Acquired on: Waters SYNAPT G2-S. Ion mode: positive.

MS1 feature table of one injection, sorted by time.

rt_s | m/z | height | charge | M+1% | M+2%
321 | 416.0348 | 6.0e2 | - | - | -
321 | 546.3072 | 6.0e2 | - | - | -
321 | 294.2046 | 5.6e2 | - | - | -
321 | 534.2885 | 4.6e2 | - | - | -
321 | 530.2777 | 4.6e2 | - | - | -
321 | 476.3042 | 4.2e2 | - | - | -
325 | 369.2409 | 1.6e3 | - | - | -
325 | 405.2624 | 1.6e3 | 1 | 38 | -
325 | 351.2311 | 1.6e3 | - | - | -
325 | 836.2429 | 1.3e3 | - | - | -
325 | 361.3651 | 1.3e3 | - | - | -
325 | 458.4703 | 1.2e3 | - | - | -
325 | 492.2758 | 1.0e3 | - | - | -
325 | 273.1674 | 9.9e2 | - | - | -
325 | 500.2966 | 9.1e2 | - | - | -
325 | 443.2186 | 7.0e2 | - | - | -
325 | 268.2623 | 6.9e2 | - | - | -
325 | 237.1956 | 5.7e2 | - | - | -
325 | 348.3235 | 5.6e2 | - | - | -
325 | 138.0915 | 4.5e2 | - | - | -
328 | 323.1959 | 1.3e3 | - | - | -
328 | 815.5621 | 1.2e3 | 1 | 64 | -
328 | 489.3181 | 1.1e3 | - | - | -
328 | 803.2434 | 7.4e2 | - | - | -
328 | 328.2106 | 5.5e2 | - | - | -
333 | 687.3132 | 1.4e3 | - | - | -
333 | 545.3306 | 1.2e3 | - | - | -
333 | 510.2851 | 6.7e2 | - | - | -
333 | 327.0766 | 6.3e2 | - | - | -
333 | 239.1437 | 5.9e2 | - | - | -
333 | 283.1740 | 5.7e2 | - | - | -
333 | 445.2912 | 5.2e2 | - | - | -
337 | 439.3404 | 1.6e3 | - | - | -
337 | 431.3120 | 1.3e3 | - | - | -
337 | 149.0244 | 1.2e3 | - | - | -
337 | 450.2567 | 1.1e3 | - | - | -
337 | 510.3771 | 9.8e2 | - | - | -
337 | 130.0767 | 9.1e2 | - | - | -
337 | 102.0918 | 8.2e2 | - | - | -
337 | 226.1436 | 7.5e2 | - | - | -
337 | 125.0712 | 5.7e2 | - | - | -
337 | 195.1374 | 5.2e2 | - | - | -
337 | 752.2327 | 5.2e2 | - | - | -
337 | 399.2531 | 4.9e2 | - | - | -
337 | 142.0344 | 4.4e2 | - | - | -
342 | 233.1531 | 1.1e3 | - | - | -
342 | 297.0454 | 6.3e2 | - | - | -
342 | 249.1832 | 6.3e2 | - | - | -
342 | 279.2114 | 5.2e2 | - | - | -
345 | 304.2100 | 1.7e3 | - | - | -
345 | 170.1076 | 1.6e3 | - | - | -
345 | 116.1071 | 1.5e3 | - | - | -
345 | 299.2000 | 1.4e3 | - | - | -
345 | 117.0702 | 1.4e3 | - | - | -
345 | 198.1375 | 1.1e3 | - | - | -
345 | 212.1520 | 1.0e3 | - | - | -
345 | 705.1285 | 1.0e3 | - | - | -
345 | 683.3753 | 8.5e2 | - | - | -
345 | 121.1018 | 8.2e2 | - | - | -
345 | 393.2084 | 7.8e2 | - | - | -
345 | 781.4773 | 7.6e2 | - | - | -
345 | 612.1721 | 7.4e2 | - | - | -
345 | 192.0814 | 6.0e2 | - | - | -
345 | 182.1089 | 5.3e2 | - | - | -
345 | 101.0604 | 4.5e2 | - | - | -
350 | 167.0859 | 1.7e3 | - | - | -
350 | 118.0653 | 1.6e3 | - | - | -
350 | 507.2622 | 1.5e3 | - | - | -
350 | 453.2584 | 1.3e3 | - | - | -
350 | 255.1743 | 1.3e3 | - | - | -
350 | 450.2472 | 1.1e3 | - | - | -
350 | 154.0769 | 1.0e3 | - | - | -
350 | 365.1559 | 1.0e3 | - | - | -
350 | 158.1057 | 9.9e2 | - | - | -
350 | 144.0917 | 9.9e2 | - | - | -
350 | 135.1173 | 9.5e2 | - | - | -
350 | 322.2106 | 9.4e2 | - | - | -
350 | 221.1525 | 9.3e2 | - | - | -
350 | 285.1831 | 9.0e2 | - | - | -
350 | 301.2152 | 8.6e2 | - | - | -
350 | 781.5558 | 8.6e2 | - | - | -
350 | 527.1891 | 8.3e2 | - | - | -
350 | 207.1377 | 8.3e2 | - | - | -
350 | 489.2324 | 8.1e2 | - | - | -
350 | 446.2889 | 6.8e2 | - | - | -
350 | 273.1646 | 6.1e2 | - | - | -
350 | 109.1016 | 6.0e2 | - | - | -
350 | 189.1647 | 5.9e2 | - | - | -
350 | 267.2076 | 5.5e2 | - | - | -
350 | 351.0987 | 5.0e2 | - | - | -
350 | 710.2003 | 4.9e2 | - | - | -
350 | 226.1668 | 4.6e2 | - | - | -
350 | 166.1585 | 4.1e2 | - | - | -
354 | 507.2044 | 1.1e3 | - | - | -
354 | 751.2303 | 1.1e3 | - | - | -
354 | 543.1613 | 1.1e3 | - | - | -
354 | 448.3010 | 9.0e2 | - | - | -
354 | 536.1664 | 6.8e2 | - | - | -
354 | 444.3106 | 6.8e2 | - | - | -
354 | 107.0859 | 6.4e2 | - | - | -
